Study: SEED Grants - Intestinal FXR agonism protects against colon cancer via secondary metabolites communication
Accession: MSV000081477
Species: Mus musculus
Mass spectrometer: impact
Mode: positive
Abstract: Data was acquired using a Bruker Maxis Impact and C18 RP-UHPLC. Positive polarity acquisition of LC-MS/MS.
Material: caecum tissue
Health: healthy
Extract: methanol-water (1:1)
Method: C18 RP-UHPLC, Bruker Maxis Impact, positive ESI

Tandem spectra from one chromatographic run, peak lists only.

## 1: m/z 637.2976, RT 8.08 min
581.2347 : 100 / 525.1739 : 44 / 393.0807 : 33 / 582.2377 : 31 / 337.0190 : 28 / 637.2953 : 25 / 526.1768 : 11 / 469.1097 : 7 / 394.0839 : 6 / 239.0430 : 5 / 583.2413 : 5 / 147.1140 : 4 / 338.0247 : 4 / 355.0276 : 2

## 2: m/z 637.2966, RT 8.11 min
581.2352 : 100 / 393.0806 : 45 / 525.1736 : 44 / 337.0193 : 41 / 582.2390 : 31 / 637.2960 : 23 / 526.1764 : 11 / 469.1119 : 9 / 147.1152 : 8 / 394.0850 : 7 / 239.0431 : 6 / 583.2413 : 5 / 338.0223 : 4 / 295.1067 : 4 / 355.0293 : 2 / 470.1147 : 2 / 189.1611 : 2

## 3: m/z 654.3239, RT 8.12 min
581.2356 : 100 / 637.2959 : 40 / 525.1724 : 26 / 393.0828 : 24 / 582.2384 : 24 / 638.3011 : 16 / 337.0220 : 16 / 363.2117 : 8 / 345.2038 : 8 / 526.1788 : 7 / 469.1092 : 5 / 583.2414 : 5 / 394.0885 : 4 / 355.0272 : 3 / 639.2997 : 3 / 239.0433 : 3 / 147.1136 : 3 / 346.2070 : 3 / 364.2223 : 2

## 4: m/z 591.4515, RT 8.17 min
591.4512 : 100 / 293.2042 : 18 / 321.2353 : 15 / 294.2073 : 3 / 322.2385 : 2 / 533.2502 : 1

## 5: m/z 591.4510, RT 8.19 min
591.4504 : 100 / 293.2048 : 17 / 321.2354 : 16 / 322.2383 : 4 / 294.2105 : 3 / 147.0987 : 1 / 323.2483 : 1

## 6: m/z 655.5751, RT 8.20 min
339.2830 : 100 / 340.2895 : 20 / 338.2747 : 14 / 337.2635 : 13 / 341.2851 : 5 / 622.0169 : 4 / 337.1069 : 4 / 184.0701 : 4 / 645.7653 : 3 / 526.3002 : 3 / 205.1849 : 3 / 496.2648 : 3 / 133.0827 : 3 / 97.0647 : 3 / 124.9274 : 3 / 231.0687 : 3 / 536.3723 : 2 / 581.2605 : 2 / 605.4077 : 2 / 324.3162 : 2 / 637.4971 : 2 / 139.1094 : 2 / 217.0076 : 2 / 227.0464 : 2 / 231.2061 : 2 / 383.3232 : 2 / 293.8490 : 2 / 155.1158 : 2 / 316.1255 : 2 / 213.9554 : 2 / 125.0916 : 2 / 222.0360 : 2 / 215.0224 : 2 / 319.3369 : 2 / 491.2353 : 2 / 172.0272 : 2

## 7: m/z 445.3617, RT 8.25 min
151.0727 : 100 / 165.0887 : 73 / 191.1041 : 35 / 205.1195 : 23 / 177.0884 : 21 / 150.0642 : 17 / 149.0923 : 14 / 203.1036 : 14 / 217.1190 : 12 / 175.1083 : 11 / 231.1359 : 10 / 400.3275 : 10 / 331.2137 : 10 / 123.1157 : 9 / 152.0794 : 7 / 177.1242 : 7 / 133.1040 : 7 / 287.2033 : 6 / 149.1301 : 6 / 189.0869 : 6 / 443.3312 : 6 / 163.0678 : 6 / 187.1140 : 6 / 201.1261 : 6 / 164.0797 : 6 / 189.1268 : 6 / 145.1000 : 6 / 185.0937 : 5 / 179.1056 : 5 / 399.3080 : 5 / 120.0907 : 5 / 163.1112 : 5 / 220.1460 : 5 / 161.0949 : 5 / 409.3501 : 4 / 393.3065 : 4

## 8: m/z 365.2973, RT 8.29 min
365.2974 : 100 / 292.2620 : 42 / 346.3018 : 22 / 110.0583 : 12 / 161.0050 : 12 / 157.0130 : 12 / 189.0002 : 11 / 185.0105 : 11 / 165.0154 : 11 / 203.0205 : 9 / 363.2044 : 9 / 363.2905 : 9 / 278.2400 : 8 / 130.9980 : 8 / 223.2255 : 7 / 340.2331 : 7 / 134.9951 : 7 / 162.9978 : 7 / 118.8399 : 6 / 81.0311 : 6 / 172.9751 : 6 / 181.0175 : 6 / 180.1342 : 6 / 205.0438 : 6 / 176.1522 : 6 / 222.1866 : 6 / 227.2643 : 6 / 174.9895 : 6 / 209.0492 : 6 / 347.3109 : 6 / 248.2319 : 6 / 151.0086 : 6 / 151.0699 : 6 / 363.1657 : 6 / 200.9980 : 6 / 141.9964 : 6

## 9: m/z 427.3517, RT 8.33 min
120.0794 : 100 / 201.1621 : 49 / 159.1144 : 47 / 161.1311 : 43 / 189.1630 : 33 / 121.0988 : 32 / 147.1156 : 31 / 107.0841 : 30 / 173.1306 : 30 / 203.1759 : 28 / 215.1753 : 27 / 219.1717 : 26 / 187.1469 : 23 / 166.0838 : 23 / 149.1304 : 21 / 145.0991 : 18 / 119.0884 : 18 / 105.0672 : 18 / 408.3282 : 18 / 109.0985 : 17 / 163.1417 : 16 / 177.1588 : 16 / 165.0868 : 15 / 229.1926 : 15 / 175.1442 : 15 / 205.1578 : 14 / 135.1145 : 14 / 93.0677 : 12 / 247.1991 : 11 / 207.1677 : 11 / 95.0844 : 11 / 190.1661 : 11 / 133.0982 : 11 / 131.0460 : 11 / 174.9881 : 10 / 191.1743 : 10

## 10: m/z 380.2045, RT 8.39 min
189.0032 : 100 / 174.9867 : 60 / 185.0069 : 51 / 203.0205 : 49 / 199.0251 : 40 / 170.9929 : 40 / 149.0085 : 39 / 130.9977 : 39 / 190.9993 : 30 / 153.0152 : 22 / 181.0521 : 21 / 157.0128 : 20 / 195.0638 : 18 / 187.0027 : 17 / 140.9836 : 17 / 217.0378 : 15 / 176.9845 : 14 / 171.0281 : 14 / 184.9886 : 14 / 155.0029 : 14 / 145.0132 : 13 / 142.9946 : 13 / 241.0699 : 12 / 205.0159 : 12 / 132.9942 : 11 / 209.0814 : 11 / 179.0338 : 11 / 197.0053 : 10 / 237.0450 : 10 / 158.9900 : 10 / 167.0354 : 10 / 223.0261 : 10 / 177.0176 : 10 / 197.0546 : 10 / 169.0143 : 10 / 227.0550 : 9

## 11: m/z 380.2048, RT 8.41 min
189.0039 : 100 / 185.0087 : 86 / 174.9879 : 80 / 199.0221 : 55 / 190.9994 : 51 / 170.9948 : 46 / 203.0187 : 43 / 195.0617 : 38 / 130.9982 : 38 / 187.0042 : 36 / 167.0357 : 33 / 157.0139 : 30 / 205.0148 : 25 / 181.0476 : 23 / 116.9837 : 21 / 156.9752 : 20 / 145.0124 : 19 / 140.9839 : 19 / 213.0417 : 19 / 153.0176 : 18 / 209.0776 : 18 / 142.9985 : 17 / 217.0327 : 17 / 171.0274 : 17 / 198.9994 : 17 / 337.1658 : 16 / 193.0513 : 15 / 132.9960 : 14 / 165.0197 : 14 / 172.9907 : 13 / 339.1782 : 13 / 190.0058 : 12 / 185.0445 : 12 / 211.0232 : 12 / 231.0318 : 12 / 184.9819 : 11

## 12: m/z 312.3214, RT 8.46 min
312.3209 : 100 / 242.2445 : 76 / 243.2476 : 16 / 88.0753 : 2 / 102.0909 : 2 / 172.1683 : 2

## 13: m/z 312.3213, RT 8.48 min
312.3209 : 100 / 242.2440 : 88 / 243.2487 : 17 / 158.1531 : 4 / 102.0912 : 4 / 144.1365 : 2 / 186.1842 : 2 / 88.0757 : 2

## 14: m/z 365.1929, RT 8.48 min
174.9884 : 100 / 189.0026 : 93 / 170.9932 : 59 / 185.0079 : 48 / 140.9838 : 47 / 190.9985 : 42 / 203.0185 : 41 / 169.0113 : 33 / 157.0147 : 30 / 176.9876 : 30 / 183.0274 : 30 / 213.0358 : 30 / 151.0030 : 28 / 166.9980 : 27 / 130.9981 : 27 / 161.0094 : 25 / 199.0240 : 24 / 171.0272 : 23 / 142.9938 : 23 / 167.0351 : 22 / 177.0203 : 21 / 156.9755 : 20 / 181.0292 : 18 / 136.9884 : 17 / 197.0047 : 17 / 165.0120 : 17 / 191.0325 : 17 / 155.0005 : 17 / 205.0134 : 17 / 184.9841 : 16 / 190.0067 : 16 / 200.0249 : 16 / 116.9823 : 15 / 239.0544 : 15 / 153.0161 : 15 / 253.0669 : 15

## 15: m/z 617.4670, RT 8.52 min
319.2191 : 100 / 321.2348 : 50 / 617.4651 : 26 / 539.9902 : 10 / 320.2297 : 10 / 322.2438 : 7 / 415.9554 : 6 / 475.9881 : 5 / 558.0128 : 5 / 455.9654 : 4 / 456.0059 : 4 / 98.0687 : 4 / 393.9708 : 4 / 477.9796 : 4 / 354.3185 : 4 / 301.2023 : 3 / 205.0925 : 3 / 163.1465 : 3 / 245.9322 : 3 / 615.5739 : 3 / 413.9712 : 3 / 465.9480 : 3 / 615.4594 : 3 / 293.1738 : 3 / 342.3737 : 3 / 253.0901 : 3 / 409.9954 : 3 / 471.2668 : 3 / 401.3846 : 3 / 292.1641 : 2 / 105.0705 : 2 / 270.9767 : 2 / 430.2697 : 2 / 200.0753 : 2 / 285.1059 : 2 / 312.1942 : 2

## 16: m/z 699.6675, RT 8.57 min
350.3352 : 100 / 351.3403 : 41 / 184.1692 : 15 / 226.2138 : 8 / 123.1137 : 7 / 280.2628 : 7 / 88.1123 : 6 / 196.1646 : 6 / 696.5079 : 6 / 293.2044 : 6 / 149.1304 : 6 / 240.2262 : 6 / 245.2286 : 5 / 212.2025 : 5 / 268.2570 : 5 / 198.1865 : 4 / 175.1444 : 4 / 334.1400 : 4 / 140.1026 : 4 / 224.0985 : 4 / 241.2330 : 4 / 97.0624 : 4 / 326.3052 : 4 / 264.0450 : 3 / 696.7701 : 3 / 177.1610 : 3 / 185.1731 : 3 / 282.1357 : 3 / 392.7586 : 3 / 140.0650 : 3 / 350.2815 : 3 / 177.1243 : 3 / 491.1963 : 3 / 213.1975 : 3 / 466.3936 : 3 / 147.1142 : 3

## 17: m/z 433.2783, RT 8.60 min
216.1336 : 100 / 375.2037 : 69 / 433.2784 : 69 / 377.2208 : 41 / 188.1023 : 39 / 231.1439 : 34 / 203.1150 : 33 / 416.2521 : 32 / 376.2081 : 31 / 349.1888 : 26 / 378.2197 : 16 / 214.1165 : 16 / 417.2537 : 14 / 202.1157 : 13 / 174.0893 : 12 / 403.2303 : 12 / 217.1419 : 12 / 418.2457 : 11 / 256.1720 : 10 / 389.2149 : 10 / 373.2147 : 10 / 173.0785 : 10 / 204.1180 : 9 / 332.1564 : 9 / 346.1714 : 9 / 392.2231 : 9 / 374.2257 : 8 / 419.2627 : 8 / 371.2260 : 7 / 215.1186 : 7 / 165.0867 : 7 / 318.1590 : 7 / 337.1813 : 7 / 335.1651 : 7 / 386.1987 : 7 / 333.1522 : 7

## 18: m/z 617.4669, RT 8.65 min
617.4661 : 100 / 337.2303 : 18 / 539.9962 : 10 / 615.4507 : 8 / 457.9760 : 7 / 351.9554 : 7 / 558.0142 : 5 / 615.5714 : 5 / 178.1190 : 4 / 615.3936 : 4 / 412.7228 : 4 / 413.9619 : 4 / 449.3778 : 4 / 227.1729 : 4 / 109.1027 : 4 / 253.7874 : 4 / 477.9801 : 4 / 376.3319 : 4 / 391.0746 : 4 / 416.9284 : 4 / 393.9980 : 3 / 151.1045 : 3 / 133.0439 : 3 / 265.0359 : 3 / 292.9305 : 3 / 299.2472 : 3 / 359.3047 : 3 / 121.1056 : 3 / 349.2645 : 3 / 562.7502 : 3 / 163.1452 : 3 / 458.3539 : 3 / 119.0822 : 3 / 366.6934 : 3 / 157.0948 : 3 / 353.2394 : 3

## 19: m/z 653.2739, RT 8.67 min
597.2117 : 100 / 541.1503 : 87 / 653.2739 : 51 / 409.0594 : 46 / 329.0943 : 41 / 598.2148 : 36 / 542.1544 : 24 / 410.0590 : 19 / 352.9976 : 18 / 485.0861 : 15 / 99.0263 : 10 / 147.1145 : 10 / 273.0340 : 9 / 599.2124 : 8 / 385.1522 : 8 / 196.9986 : 7 / 330.0999 : 7 / 543.1577 : 5 / 239.0387 : 5 / 161.1300 : 3 / 354.0054 : 3 / 311.0761 : 3 / 119.0865 : 3 / 486.0913 : 3 / 255.0270 : 2 / 298.9998 : 2 / 371.1557 : 2 / 307.0144 : 2 / 451.3490 : 2 / 354.9933 : 2 / 178.9891 : 2 / 202.0864 : 2 / 331.0810 : 2 / 153.0485 : 2 / 109.1042 : 2 / 190.9968 : 2

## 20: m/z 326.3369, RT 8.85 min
326.3372 : 100 / 256.2600 : 72 / 257.2632 : 13 / 88.0744 : 2 / 158.1529 : 2 / 102.0901 : 2

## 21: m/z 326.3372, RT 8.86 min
326.3370 : 100 / 256.2599 : 74 / 257.2621 : 12 / 102.0906 : 4 / 158.1526 : 3 / 88.0764 : 3 / 116.1064 : 2

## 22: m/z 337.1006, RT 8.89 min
268.2582 : 100 / 269.2666 : 15 / 280.1068 : 14 / 256.2578 : 13 / 158.1463 : 11 / 107.0875 : 11 / 185.0073 : 11 / 212.0911 : 10 / 141.0112 : 10 / 317.2854 : 9 / 97.1118 : 9 / 306.8714 : 9

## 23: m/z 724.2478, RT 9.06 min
683.2245 : 100 / 685.2227 : 39 / 684.2276 : 37 / 686.2370 : 10 / 101.0722 : 8 / 667.1990 : 7 / 701.2302 : 4 / 669.2029 : 3 / 627.1656 : 2 / 359.0423 : 2

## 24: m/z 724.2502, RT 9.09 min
683.2233 : 100 / 685.2174 : 58 / 684.2310 : 37 / 686.2275 : 14 / 564.4930 : 11 / 433.1165 : 9 / 231.0416 : 7 / 135.0794 : 7 / 508.8416 : 7 / 359.0464 : 7 / 279.1237 : 6 / 667.2113 : 6 / 597.4392 : 6 / 179.0316 : 6 / 304.9863 : 6 / 132.1003 : 6 / 335.9371 : 6 / 377.3371 : 6 / 649.8798 : 6 / 268.2073 : 6 / 284.8073 : 6 / 407.2910 : 6 / 385.7647 : 6 / 452.9553 : 5 / 522.0422 : 5 / 684.3969 : 5 / 136.1141 : 5 / 178.8961 : 5 / 299.0548 : 5 / 166.0515 : 5 / 208.1645 : 5 / 588.3406 : 5 / 683.4133 : 5 / 148.9254 : 5 / 194.1092 : 5 / 174.1028 : 5

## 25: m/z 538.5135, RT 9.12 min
280.2595 : 100 / 298.2694 : 82 / 284.2941 : 42 / 299.2739 : 22 / 250.2463 : 19 / 538.5104 : 18 / 142.0255 : 18 / 281.2672 : 14 / 262.2447 : 10 / 109.0991 : 10 / 520.4994 : 9 / 521.5079 : 9 / 219.2075 : 9 / 95.0855 : 9 / 263.2298 : 8 / 123.1143 : 8 / 252.2690 : 8 / 147.1144 : 7 / 251.2360 : 7 / 256.2659 : 6 / 276.2652 : 6 / 114.0337 : 5 / 163.1565 : 5 / 140.1035 : 5 / 285.2973 : 5 / 217.1902 : 5 / 208.2157 : 5 / 449.4651 : 5 / 101.0660 : 5 / 125.1331 : 5 / 282.2822 : 5 / 133.0946 : 5 / 207.2089 : 5 / 268.2685 : 5 / 342.7607 : 5 / 270.2578 : 4

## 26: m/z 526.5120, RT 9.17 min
282.2755 : 100 / 300.2848 : 75 / 270.2763 : 39 / 283.2779 : 32 / 264.2654 : 25 / 526.5161 : 19 / 238.2522 : 14 / 301.2860 : 13 / 271.2767 : 12 / 232.1333 : 10 / 286.2760 : 10 / 252.2679 : 9 / 268.2599 : 9 / 508.5090 : 8 / 226.2520 : 7 / 126.0915 : 7 / 179.0636 : 6 / 285.1003 : 6 / 430.6690 : 6 / 424.3463 : 6 / 123.1206 : 6 / 489.2753 : 5 / 492.7355 : 5 / 253.3129 : 5 / 256.2613 : 5 / 326.3075 : 5 / 225.0940 : 5 / 175.9793 : 5 / 231.0505 : 5 / 451.3008 : 5 / 242.8587 : 5 / 272.2563 : 5 / 399.1414 : 5 / 236.2424 : 4 / 441.2520 : 4 / 98.1076 : 4

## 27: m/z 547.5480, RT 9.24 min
529.5407 : 100 / 547.5494 : 62 / 530.5402 : 41 / 333.3214 : 33 / 531.5429 : 12 / 334.3246 : 7 / 335.3432 : 3 / 264.2632 : 3 / 121.9922 : 3 / 321.3244 : 3 / 532.5522 : 2 / 265.2664 : 2 / 251.1974 : 2 / 109.0979 : 2 / 365.3200 : 2 / 257.8954 : 2 / 307.2458 : 2 / 375.1240 : 2 / 534.9521 : 2

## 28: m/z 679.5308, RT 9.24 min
538.5105 : 100 / 539.5091 : 51 / 326.2971 : 13 / 312.2835 : 11 / 520.5106 : 7 / 538.4319 : 5 / 280.2614 : 4 / 308.2874 : 4 / 91.0559 : 4 / 270.2848 : 4 / 168.1436 : 4 / 540.5278 : 4 / 140.1140 : 4 / 664.6319 : 4 / 249.0555 : 3 / 253.2458 : 3 / 414.7390 : 3 / 193.0827 : 3 / 348.7976 : 3 / 153.0618 : 3 / 388.7240 : 3 / 248.8774 : 3 / 520.3947 : 3 / 648.1968 : 3 / 238.2542 : 3 / 240.2672 : 3 / 677.4933 : 3 / 232.8546 : 3 / 232.1013 : 3 / 306.2112 : 3 / 414.9754 : 3 / 373.1729 : 3 / 241.0387 : 3 / 336.3575 : 3 / 369.2282 : 3 / 432.7404 : 3

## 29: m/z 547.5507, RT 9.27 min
529.5397 : 100 / 547.5488 : 51 / 530.5459 : 29 / 333.3219 : 25 / 334.3273 : 6 / 531.5377 : 5 / 529.6195 : 3 / 235.0880 : 3 / 145.0997 : 3 / 147.0079 : 3 / 344.9141 : 3 / 137.0632 : 3 / 279.1591 : 3 / 264.2840 : 3 / 131.0995 : 3 / 262.1490 : 3 / 291.1694 : 2 / 280.1577 : 2 / 484.2942 : 2 / 181.1750 : 2 / 123.0546 : 2 / 302.0958 : 2 / 377.3470 : 2 / 430.3668 : 2 / 535.2537 : 2 / 484.2281 : 2 / 176.1021 : 2 / 358.2460 : 2

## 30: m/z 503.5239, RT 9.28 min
503.5231 : 100 / 241.0594 : 5 / 501.5082 : 5 / 130.0638 : 5 / 419.3023 : 4 / 220.0330 : 4 / 203.1307 : 4 / 267.1599 : 4 / 334.2614 : 4 / 118.0897 : 4 / 378.3203 : 4 / 262.2409 : 4 / 389.2122 : 4 / 360.2270 : 4 / 134.8637 : 3 / 192.1172 : 3 / 226.1176 : 3 / 319.0825 : 3 / 198.9254 : 3 / 129.9721 : 3 / 501.3888 : 3

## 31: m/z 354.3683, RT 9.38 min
354.3685 : 100 / 284.2904 : 48 / 285.2952 : 15 / 102.0895 : 2 / 284.3338 : 2 / 103.0775 : 2 / 312.3211 : 2 / 133.9722 : 1 / 146.0624 : 1 / 141.1223 : 1 / 158.1509 : 1 / 229.0318 : 1

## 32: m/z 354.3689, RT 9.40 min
354.3689 : 100 / 284.2919 : 71 / 285.2899 : 8 / 88.0757 : 5 / 102.0892 : 3 / 228.2284 : 3 / 130.1245 : 3 / 284.3468 : 3 / 133.9719 : 3 / 97.1081 : 2 / 105.0718 : 2 / 145.0770 : 2 / 165.1296 : 2 / 200.1932 : 2 / 302.2967 : 2 / 184.9489 : 2 / 312.3125 : 2 / 292.0220 : 2 / 117.1342 : 2 / 144.1350 : 2 / 150.9542 : 2 / 242.2500 : 2 / 198.1852 : 2 / 116.1075 : 2 / 195.0991 : 2 / 131.0821 : 1 / 161.1327 : 1 / 156.1322 : 1

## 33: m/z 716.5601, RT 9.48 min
264.2656 : 100 / 518.4850 : 27 / 265.2698 : 18 / 252.2660 : 16 / 282.2743 : 12 / 536.4977 : 11 / 519.4918 : 9 / 506.4848 : 9 / 253.2683 : 6 / 537.4987 : 4 / 520.5116 : 4 / 266.2715 : 4 / 272.2585 : 3 / 521.5073 : 2 / 507.4838 : 2

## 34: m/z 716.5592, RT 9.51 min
264.2652 : 100 / 518.4883 : 22 / 252.2652 : 20 / 265.2686 : 19 / 536.4944 : 15 / 282.2772 : 13 / 520.5033 : 8 / 272.2544 : 7 / 506.4879 : 7 / 519.4880 : 6 / 253.2723 : 5 / 254.2482 : 5 / 537.4927 : 4 / 507.4840 : 3 / 521.5121 : 3 / 698.5438 : 3 / 266.2682 : 2 / 699.5598 : 2

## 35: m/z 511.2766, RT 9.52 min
142.9375 : 100 / 217.1567 : 7 / 423.3172 : 7 / 440.1580 : 5 / 203.1849 : 4 / 288.1150 : 4 / 289.2448 : 4 / 201.1543 : 4 / 98.9864 : 4 / 406.1879 : 4 / 493.4230 : 4 / 143.1703 : 4 / 135.1142 : 4 / 299.0622 : 4 / 163.1469 : 4 / 252.0652 : 4 / 177.1539 : 4 / 182.0920 : 4 / 319.3146 : 4

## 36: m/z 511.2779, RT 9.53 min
142.9368 : 100 / 144.9391 : 6 / 216.1353 : 6 / 244.0991 : 5 / 96.0798 : 5 / 143.9387 : 5 / 477.8522 : 5 / 349.3365 : 4 / 155.0106 : 4 / 212.0387 : 4 / 497.4620 : 4 / 167.0157 : 4 / 279.0429 : 4 / 509.4418 : 3 / 409.3339 : 3 / 183.0366 : 3 / 293.1254 : 3 / 171.1211 : 3 / 217.2099 : 3 / 288.2389 : 3 / 437.1653 : 3 / 227.0322 : 3 / 295.0747 : 3 / 137.1227 : 3 / 181.1017 : 3 / 237.1455 : 3 / 465.3751 : 3 / 189.1250 : 3 / 123.1130 : 3 / 354.1546 : 3 / 195.0909 : 3 / 491.4004 : 3 / 175.1442 : 3 / 406.7641 : 3 / 479.2727 : 3 / 168.9165 : 3

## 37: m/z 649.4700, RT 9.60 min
649.4695 : 100 / 562.4437 : 19 / 563.4427 : 9 / 264.8419 : 7 / 631.4520 : 7 / 408.2483 : 5 / 421.2710 : 5 / 407.2442 : 4 / 407.2763 : 4 / 320.2138 : 3 / 369.3431 : 2 / 316.2128 : 2 / 204.1862 : 2 / 263.2319 : 2 / 117.0662 : 2 / 289.1711 : 2 / 375.3660 : 2 / 337.1104 : 2 / 400.2775 : 2 / 142.9336 : 2 / 456.2898 : 2 / 147.0639 : 2 / 425.2703 : 2 / 188.1094 : 2 / 345.2524 : 2 / 223.2097 : 2 / 317.7933 : 2 / 268.2788 : 2 / 646.4429 : 2 / 516.4282 : 2 / 133.9759 : 2 / 197.9089 : 1 / 234.1232 : 1 / 164.9143 : 1 / 417.2807 : 1 / 262.8446 : 1

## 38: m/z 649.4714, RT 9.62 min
649.4684 : 100 / 421.2623 : 18 / 221.2266 : 9 / 563.4413 : 9 / 334.2251 : 8 / 450.2217 : 8 / 282.8550 : 7 / 124.0884 : 7 / 190.8969 : 7 / 197.0757 : 7 / 142.9402 : 7 / 264.8449 : 6 / 562.4349 : 6 / 403.2414 : 6 / 159.0838 : 6 / 631.3145 : 6 / 154.1603 : 6 / 233.1659 : 6 / 192.0031 : 6 / 109.0347 : 6 / 245.2227 : 5 / 125.1305 : 5 / 253.0724 : 5 / 130.0967 : 5 / 273.1852 : 5 / 552.5402 : 5

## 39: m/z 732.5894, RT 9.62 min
552.5309 : 100 / 553.5314 : 44 / 570.5407 : 24 / 534.5245 : 23 / 571.5526 : 16 / 284.2912 : 13 / 266.2831 : 11 / 267.2848 : 9 / 255.2465 : 8 / 298.3056 : 8 / 280.2972 : 8 / 302.3046 : 7 / 572.5474 : 7 / 251.2379 : 6 / 191.1458 : 6 / 239.2350 : 6 / 554.5327 : 6 / 320.2318 : 5 / 404.1504 : 5 / 316.3138 : 5 / 538.0413 : 5 / 312.2276 : 5 / 165.1619 : 5 / 516.5159 : 5 / 535.5344 : 5 / 299.3175 : 5 / 299.1966 : 5 / 191.1254 : 4 / 349.2155 : 4 / 555.5430 : 4 / 340.3178 : 4 / 336.9052 : 4 / 730.6168 : 4 / 299.2574 : 4 / 402.9918 : 4 / 366.8162 : 4

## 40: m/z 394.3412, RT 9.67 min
394.3426 : 100 / 134.0946 : 16 / 322.2498 : 9 / 323.2514 : 3 / 268.1792 : 2 / 324.2589 : 2 / 135.0988 : 1 / 355.2515 : 1 / 196.1175 : 1 / 269.1815 : 1 / 121.0859 : 1 / 236.1440 : 1 / 253.1536 : 1 / 251.1608 : 1
